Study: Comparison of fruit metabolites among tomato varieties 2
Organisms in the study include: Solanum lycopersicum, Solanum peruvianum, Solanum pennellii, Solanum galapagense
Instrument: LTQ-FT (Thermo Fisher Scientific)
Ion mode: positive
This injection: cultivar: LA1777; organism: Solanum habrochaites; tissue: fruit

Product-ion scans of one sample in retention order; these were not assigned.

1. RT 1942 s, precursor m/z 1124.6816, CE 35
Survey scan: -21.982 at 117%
1066.592 100
1106.596 25
1065.586 22
995.534 7
1105.736 4
1067.578 4
1038.712 4
1096.635 4
994.569 3
864.403 2

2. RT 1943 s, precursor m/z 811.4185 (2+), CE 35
736.739 100
680.237 53
737.420 42
788.547 27
1165.542 21
666.365 15
680.904 14
722.832 12
794.021 11
1066.494 10
1222.621 9
1164.483 9
728.084 8
723.521 8
1166.568 6
793.271 5
802.162 4
1221.676 4
995.478 4
1065.523 4
671.729 3
1223.520 3

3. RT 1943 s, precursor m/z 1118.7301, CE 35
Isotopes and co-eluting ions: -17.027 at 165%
956.376 100
1022.704 77
448.031 53
1032.062 42
605.672 40
904.728 30
678.224 26
918.935 19

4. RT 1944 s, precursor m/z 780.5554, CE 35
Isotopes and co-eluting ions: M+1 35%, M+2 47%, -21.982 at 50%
520.187 100
502.444 76
762.541 72
682.514 66
697.119 62
518.379 60
500.278 60
736.351 45
309.366 45
710.133 40
666.961 38
721.163 38
728.800 35
582.276 32
479.795 31
720.149 28
498.533 27
453.211 27
764.321 27
263.325 24
635.885 22
674.107 21

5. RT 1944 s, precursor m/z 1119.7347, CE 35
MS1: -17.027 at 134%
735.874 100
957.472 80
916.927 44
989.487 16
649.595 10

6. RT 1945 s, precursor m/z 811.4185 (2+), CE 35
736.934 100
680.384 49
788.498 18
1165.472 16
722.891 14
666.327 13
793.929 6
1164.437 6
1222.560 6
737.873 6
1066.471 6
1166.505 5
1065.366 4
727.854 3
308.205 3
802.065 3
793.235 3
681.383 3
1221.574 2
994.406 2
789.434 2
995.401 2

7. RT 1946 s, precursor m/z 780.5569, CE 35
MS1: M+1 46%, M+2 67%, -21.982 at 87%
697.316 100
502.320 86
500.258 63
547.776 30
699.447 25
720.669 22
721.495 19
520.345 19
738.198 18
588.471 18
379.105 18
493.280 14
642.726 13
763.530 13
393.403 12
761.966 11
356.059 11
549.226 11
545.146 10
639.305 10
518.336 10
698.820 9

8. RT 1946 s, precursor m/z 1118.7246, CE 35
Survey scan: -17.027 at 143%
659.357 100
1102.824 93
899.943 74
668.034 56
680.402 51
380.153 27
976.954 26
522.146 20
1100.065 18

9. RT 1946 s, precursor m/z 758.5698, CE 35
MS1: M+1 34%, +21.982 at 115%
740.336 100
573.591 84
478.306 77
502.558 74
596.273 54
572.879 53
549.468 27
553.663 21
496.395 18
626.059 17
617.261 16
644.367 13
398.198 13
367.374 12
646.443 12
520.023 11
651.502 11
384.010 10
424.317 8
645.618 8
722.397 7
443.539 5

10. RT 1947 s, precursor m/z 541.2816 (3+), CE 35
736.452 100
491.299 15
509.650 9
525.581 7
497.889 4
679.756 3
737.382 3
680.415 2

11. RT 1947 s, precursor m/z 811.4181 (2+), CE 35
736.758 100
680.251 52
737.503 32
723.008 22
1165.501 20
788.320 20
681.006 15
666.234 12
1222.469 11
1066.519 9
1164.418 9
788.920 8
794.137 5
1166.601 5
666.959 5
793.333 5
995.455 4
728.536 4
994.425 3
1067.414 3
727.696 3
1223.642 3

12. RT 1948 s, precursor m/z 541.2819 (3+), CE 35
736.508 100
491.350 13
509.704 9
680.104 5
525.667 5
497.849 4

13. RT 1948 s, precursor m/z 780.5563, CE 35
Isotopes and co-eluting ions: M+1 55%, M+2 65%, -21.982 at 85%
721.379 100
762.399 88
502.387 67
500.274 55
680.556 35
624.317 34
429.171 32
618.220 30
534.705 25
697.208 24
520.601 21
763.547 21
492.202 19
676.555 19
597.152 18
655.307 17
353.333 17
604.546 16
582.273 16
468.779 16
639.383 15
538.788 15

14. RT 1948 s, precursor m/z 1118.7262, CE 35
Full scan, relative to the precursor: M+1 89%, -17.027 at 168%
1100.435 100
817.372 30
938.089 28
934.226 26
915.596 17
1103.343 8

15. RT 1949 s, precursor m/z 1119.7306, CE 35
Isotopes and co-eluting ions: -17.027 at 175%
1101.653 100
1031.800 54
931.387 42
677.302 38
1091.972 26
943.468 26
485.301 21
1033.605 17
901.576 14

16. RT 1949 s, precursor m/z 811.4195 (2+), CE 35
736.947 100
680.507 42
788.553 16
1165.552 15
666.450 11
793.778 8
722.738 7
723.388 7
679.819 7
1222.566 7
1066.507 6
738.086 5
1164.544 5
1166.529 5
727.940 4
802.186 4
995.459 3
1065.301 3
665.745 3
681.336 2
1067.544 2
728.676 2

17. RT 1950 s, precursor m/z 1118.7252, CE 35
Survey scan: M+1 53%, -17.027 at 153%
1081.951 100
795.765 94
827.386 67
938.614 66
521.290 50
692.149 50
805.516 45
505.142 36
610.685 17

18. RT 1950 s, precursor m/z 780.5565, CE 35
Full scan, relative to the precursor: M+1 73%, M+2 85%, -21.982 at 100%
502.280 100
721.433 82
500.466 68
762.423 50
403.845 40
711.736 39
697.257 33
520.693 29
388.382 26
681.015 23
439.345 23
732.002 21
609.110 21
763.901 18
737.401 17
363.260 16
705.511 15
424.427 14
718.417 14
669.377 13
597.579 12
576.570 11

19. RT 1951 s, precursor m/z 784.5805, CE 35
643.432 100
766.535 84
521.403 84
502.434 79
503.325 76
387.447 69
709.885 61
739.550 61
472.233 58
504.248 56
674.794 54
598.995 51
734.650 51
767.551 50
553.600 46
748.414 41
522.568 38
747.769 37
607.001 33
547.383 32
721.054 30
612.284 30

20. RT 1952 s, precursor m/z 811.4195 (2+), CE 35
736.931 100
680.260 39
1165.517 13
680.900 11
722.825 11
666.197 10
788.334 9
1164.664 9
1222.534 8
1066.481 7
789.091 7
793.659 6
1166.528 5
737.842 5
667.136 4
801.986 4
1065.526 3
794.517 3
995.497 3
727.920 3
723.558 3
1221.489 2

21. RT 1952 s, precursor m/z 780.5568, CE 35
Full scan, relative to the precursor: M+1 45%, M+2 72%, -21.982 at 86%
762.789 100
500.329 98
697.325 94
518.338 81
501.961 69
737.978 58
520.399 56
502.598 52
597.674 38
552.397 38
717.006 32
464.098 32
680.461 31
582.507 30
698.588 29
721.448 28
651.272 25
496.403 23
666.439 22
724.155 20
247.294 20
744.774 19

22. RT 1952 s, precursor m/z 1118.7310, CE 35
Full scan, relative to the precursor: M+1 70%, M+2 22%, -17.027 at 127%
1100.268 100
877.390 84
1032.415 58
1072.451 53
637.751 51
740.697 37
956.464 30

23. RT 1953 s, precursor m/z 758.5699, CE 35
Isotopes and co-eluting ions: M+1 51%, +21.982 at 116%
502.235 100
573.340 73
739.948 62
672.366 49
567.161 44
617.393 42
596.483 36
415.143 35
641.818 33
542.054 31
586.524 29
475.215 29
402.071 27
517.199 27
503.246 27
689.509 22
575.579 21
725.480 20
740.741 20
478.490 17
612.681 14
704.011 14

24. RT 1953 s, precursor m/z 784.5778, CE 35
643.319 100
503.531 77
599.496 60
505.229 58
692.838 45
520.192 37
723.477 35
553.548 34
611.638 30
630.365 23
748.119 23
527.432 22
742.640 19
665.507 18
659.266 17
502.676 16
601.483 16
467.400 15
693.683 13
522.676 10
704.705 9
766.575 9

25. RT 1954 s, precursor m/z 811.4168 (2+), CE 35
736.938 100
680.397 50
788.364 16
1165.491 15
723.093 15
666.303 11
793.596 9
1222.477 8
1066.420 6
737.951 6
789.146 6
1166.477 6
1164.508 5
681.461 4
802.117 4
1065.451 4
995.406 3
794.521 3
728.417 3
1221.463 3
1223.721 3
667.008 2

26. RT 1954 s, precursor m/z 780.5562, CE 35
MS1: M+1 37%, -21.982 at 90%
697.411 100
518.383 71
500.346 54
721.710 51
502.365 49
542.535 43
762.853 42
552.280 38
757.754 35
739.909 33
597.445 31
761.774 29
639.392 28
756.907 28
608.388 28
682.394 27
644.011 21
370.410 21
771.537 20
379.138 19
571.597 15
663.331 15

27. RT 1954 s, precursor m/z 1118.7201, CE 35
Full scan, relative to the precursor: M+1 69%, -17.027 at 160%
938.483 100
837.392 81
1090.955 57
956.085 56
558.420 45
1101.755 36
831.907 21
1032.524 20
522.944 12

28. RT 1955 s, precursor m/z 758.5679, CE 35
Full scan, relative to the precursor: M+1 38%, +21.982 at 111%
573.374 100
413.014 89
496.481 87
503.066 69
741.394 62
520.437 59
502.255 49
739.859 46
365.212 46
598.431 44
504.798 43
280.989 37
578.844 34
597.590 31
730.769 31
524.234 27
522.043 27
478.185 27
560.761 24
429.076 23
722.734 21
498.591 21

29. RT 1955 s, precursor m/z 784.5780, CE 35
553.669 100
643.451 59
503.307 54
593.639 45
599.566 45
575.508 43
648.312 42
702.976 40
766.913 33
419.059 33
443.314 32
767.650 32
556.251 27
611.424 23
654.295 23
635.456 22
693.297 20
366.337 20
346.399 18
401.490 18
726.628 17
578.520 15

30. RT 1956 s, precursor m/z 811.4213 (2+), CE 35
736.746 100
680.224 54
737.472 33
1165.494 19
788.493 18
681.024 15
666.214 12
722.797 12
793.551 11
1164.553 8
1222.506 6
723.524 6
1066.447 6
1166.539 5
1065.442 5
802.048 4
1221.702 4
1223.537 4
667.032 3
995.360 3
308.226 3
994.424 3

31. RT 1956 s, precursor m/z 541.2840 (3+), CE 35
736.490 100
491.358 13
509.697 7
525.639 6
680.002 4
497.821 4

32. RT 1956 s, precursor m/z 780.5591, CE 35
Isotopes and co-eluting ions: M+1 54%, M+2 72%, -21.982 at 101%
762.511 100
697.580 81
744.249 68
735.919 58
500.455 54
609.538 46
763.435 46
391.193 44
696.972 41
518.223 39
676.379 38
551.419 32
597.378 31
721.375 30
722.260 28
550.817 26
746.320 25
410.323 23
674.603 22
589.349 21
520.587 20
448.087 14

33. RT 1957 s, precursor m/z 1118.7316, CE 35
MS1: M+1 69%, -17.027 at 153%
762.275 100
1059.679 50
688.861 41
822.478 29
469.106 24

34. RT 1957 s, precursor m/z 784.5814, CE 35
503.260 100
599.608 63
643.692 46
521.110 43
766.349 37
761.867 36
394.261 23
601.458 23
767.049 21
397.110 20
522.371 17
592.179 17
604.318 15
544.656 15
671.367 12
443.266 12
536.178 12
738.375 10
551.155 9
289.281 9
678.402 8
512.405 7

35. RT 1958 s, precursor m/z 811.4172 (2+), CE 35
736.758 100
680.246 50
737.460 35
1165.515 17
681.084 16
788.302 15
666.202 15
722.748 11
793.577 11
1164.484 11
789.042 9
1222.464 8
1066.464 8
1166.487 6
723.473 5
728.522 4
802.089 4
995.315 4
727.777 3
1221.569 3
1065.433 3
1223.399 3

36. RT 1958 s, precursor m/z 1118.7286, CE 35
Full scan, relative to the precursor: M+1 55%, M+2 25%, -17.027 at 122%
920.622 100
952.506 37
1100.613 33
1078.100 28
984.561 19
502.505 15
838.556 15
987.417 14
660.456 9
1082.348 8
575.288 8
1055.725 7
934.099 6
486.957 5
961.625 4

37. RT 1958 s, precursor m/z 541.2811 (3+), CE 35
736.551 100
491.332 11
525.559 9
509.713 8
679.979 5
497.758 4
582.784 2

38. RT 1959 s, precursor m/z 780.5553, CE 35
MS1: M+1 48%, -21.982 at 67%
721.319 100
697.440 67
500.337 61
597.690 54
618.143 54
502.320 46
520.055 40
698.432 23
464.350 23
518.336 19
489.189 18
758.535 18
284.150 18
349.052 15
625.191 15
763.578 15
631.366 14
744.562 13
552.154 12
325.132 12
360.237 12
578.238 12

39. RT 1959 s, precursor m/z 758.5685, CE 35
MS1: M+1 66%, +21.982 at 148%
573.418 100
712.918 84
746.313 84
502.373 73
685.971 64
281.012 60
718.640 54
730.331 38
551.234 33
607.417 33
402.050 33
727.266 31
496.305 28
740.859 28
609.336 27
302.124 21
448.354 19
497.380 19
429.037 18
566.553 18
488.339 18
677.127 18

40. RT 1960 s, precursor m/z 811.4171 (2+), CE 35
736.944 100
680.441 41
788.497 19
1165.484 13
722.760 13
666.281 10
793.662 8
1164.421 7
679.810 6
1066.471 6
1222.538 6
1166.471 5
737.946 5
723.462 4
667.170 4
1065.591 4
681.396 4
1221.759 3
728.123 3
1223.527 3
995.371 3
801.882 2

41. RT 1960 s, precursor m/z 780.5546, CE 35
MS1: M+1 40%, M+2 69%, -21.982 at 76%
697.456 100
500.335 40
762.459 38
479.482 31
502.409 25
518.273 23
736.176 22
467.420 21
695.041 20
542.315 17
528.610 16
520.204 14
498.508 14
637.196 13
584.509 11
597.722 10
567.384 9
448.425 9
424.113 9
722.294 9
477.463 9
357.210 9

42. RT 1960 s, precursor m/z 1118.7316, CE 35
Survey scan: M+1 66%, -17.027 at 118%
1086.479 100
682.338 70
658.502 69
614.563 57
801.704 53
667.184 40
847.826 30
836.618 29
909.635 15

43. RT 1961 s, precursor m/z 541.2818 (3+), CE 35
736.501 100
509.717 9
491.297 9
525.548 7
679.981 4
497.752 3
582.933 2

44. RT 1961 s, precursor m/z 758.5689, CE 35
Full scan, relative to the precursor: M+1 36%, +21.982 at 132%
502.406 100
496.356 92
740.216 74
660.517 56
574.926 52
573.652 46
612.482 29
726.603 27
561.797 25
547.662 25
347.976 24
596.503 21
514.610 19
532.532 12
295.047 12
642.540 11
652.900 10
520.422 9
575.685 8
741.289 8
246.927 7
366.322 7

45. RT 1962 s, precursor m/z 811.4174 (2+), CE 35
736.708 100
680.457 51
737.481 36
788.520 24
1165.568 17
666.489 14
679.815 10
728.206 10
722.795 10
1222.493 9
1164.594 9
793.513 8
1066.528 7
794.342 7
681.455 6
1166.485 5
1065.440 5
723.484 5
1221.497 4
995.533 3
801.802 3
665.717 3

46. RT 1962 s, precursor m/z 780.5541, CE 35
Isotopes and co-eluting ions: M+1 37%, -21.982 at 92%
500.387 100
762.529 83
548.348 59
520.130 59
597.589 58
618.354 52
697.413 50
502.257 40
682.448 30
518.273 29
736.892 28
653.962 28
455.263 24
645.712 18
620.294 18
698.219 18
655.035 17
656.414 17
437.292 15
764.450 14
340.192 14
501.006 14

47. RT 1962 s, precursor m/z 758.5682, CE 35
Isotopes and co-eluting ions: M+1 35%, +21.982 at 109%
573.330 100
461.665 40
502.607 38
429.055 28
584.614 23
281.173 21
496.126 20
617.356 20
532.734 16
662.444 15
524.537 15
550.467 14
355.136 14
615.461 14
340.808 13
722.942 12
667.794 11
599.162 11
575.594 9
711.315 7
547.142 7
670.336 7

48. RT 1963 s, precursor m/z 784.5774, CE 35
766.237 100
631.596 78
686.216 77
522.417 54
599.430 48
656.255 45
502.885 39
503.539 29
521.262 28
643.906 27
767.653 26
365.966 25
427.818 24
738.186 23
625.812 22
290.808 18
546.141 18
748.454 17
284.219 17
741.036 16
572.877 15
739.442 13

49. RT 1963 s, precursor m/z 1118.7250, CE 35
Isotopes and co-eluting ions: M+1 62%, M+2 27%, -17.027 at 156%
663.336 100
1005.248 70
977.610 54
652.921 46
575.166 28
592.162 24
828.199 23
1014.279 19
1091.360 15
522.221 14
995.298 9

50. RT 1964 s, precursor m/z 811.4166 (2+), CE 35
736.787 100
680.417 74
737.484 41
788.594 21
666.208 20
1165.517 20
722.833 15
1066.496 9
1222.430 8
793.341 8
1164.464 7
794.074 7
1166.599 6
723.497 6
995.496 5
681.426 5
728.083 4
1221.390 4
1223.433 4
1065.511 4
994.383 4
667.102 4

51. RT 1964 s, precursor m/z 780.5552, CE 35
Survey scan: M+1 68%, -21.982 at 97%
697.330 100
500.256 72
502.373 64
721.209 54
518.244 29
762.731 29
471.327 26
520.373 23
744.357 22
664.107 21
620.111 17
618.339 16
746.008 16
461.326 14
456.363 14
597.675 13
552.271 12
600.387 10
559.546 10
762.029 10
734.140 9
596.474 8

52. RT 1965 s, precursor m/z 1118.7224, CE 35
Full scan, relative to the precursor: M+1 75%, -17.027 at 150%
1072.621 100
665.595 69
682.409 62
484.923 50
502.284 42
920.209 42
1060.138 41
598.740 25

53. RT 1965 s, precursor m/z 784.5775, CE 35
643.141 100
699.174 76
504.723 72
554.121 68
551.826 63
599.457 58
709.781 57
383.376 54
763.131 51
387.283 50
444.158 43
377.259 41
503.556 37
502.464 36
611.325 33
738.319 32
753.374 30
715.742 30
601.820 27
320.322 23
628.336 23
686.611 21

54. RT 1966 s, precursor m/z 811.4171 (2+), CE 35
736.768 100
680.210 47
737.484 37
1165.522 20
681.018 19
788.345 18
722.781 14
666.350 12
793.602 10
1066.492 9
1164.490 9
1222.513 9
802.111 7
1166.519 7
789.176 7
667.022 6
723.603 6
995.451 5
728.448 4
794.480 4
1221.488 4
665.738 3

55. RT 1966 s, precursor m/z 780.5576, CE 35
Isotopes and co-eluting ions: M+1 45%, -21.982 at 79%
502.299 100
520.541 74
763.179 72
500.366 69
697.403 53
720.969 39
698.308 35
617.792 31
721.628 29
639.547 29
762.026 27
679.777 25
648.508 25
689.739 24
468.986 24
597.202 24
440.105 20
325.335 14
540.080 13
673.156 12
562.821 11
538.272 9

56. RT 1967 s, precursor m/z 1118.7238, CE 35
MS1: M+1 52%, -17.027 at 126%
810.600 100
821.257 92
924.099 79
925.582 53
956.818 33
1091.862 28
946.837 24
1100.527 22
892.231 22
1068.046 16

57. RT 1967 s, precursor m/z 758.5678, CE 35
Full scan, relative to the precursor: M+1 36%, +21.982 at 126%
502.431 100
496.344 49
281.173 48
573.598 46
358.694 45
478.401 44
740.371 43
583.786 40
653.042 39
709.407 29
547.421 28
697.393 27
520.083 25
722.962 24
626.625 24
553.459 21
578.617 21
477.121 20
325.294 18
617.162 17
586.534 17
265.208 17

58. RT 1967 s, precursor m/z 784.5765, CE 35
766.182 100
737.895 87
599.318 74
724.841 74
643.483 64
522.473 62
502.179 55
503.218 43
689.654 43
600.315 40
671.725 33
707.037 29
700.416 27
574.584 27
674.053 27
713.881 25
319.129 23
521.173 21
767.301 20
442.320 20
731.859 20
312.019 20

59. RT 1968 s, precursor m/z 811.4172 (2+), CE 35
736.761 100
680.321 43
737.456 30
788.412 19
681.091 18
1165.441 18
666.210 12
722.937 11
1222.516 9
793.645 9
1066.475 6
1164.460 5
802.098 5
1166.612 5
789.183 5
1221.534 4
727.888 4
728.489 3
1065.194 3
667.051 3
995.591 3
794.558 3

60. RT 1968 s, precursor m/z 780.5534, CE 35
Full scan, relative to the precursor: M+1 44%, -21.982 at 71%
721.341 100
520.308 87
500.219 82
697.368 77
502.511 68
588.661 55
439.419 33
518.264 30
744.169 29
698.800 25
762.557 23
749.320 22
405.369 18
662.630 17
575.343 17
639.455 17
722.287 16
470.208 15
516.172 15
600.310 15
355.110 13
634.996 13
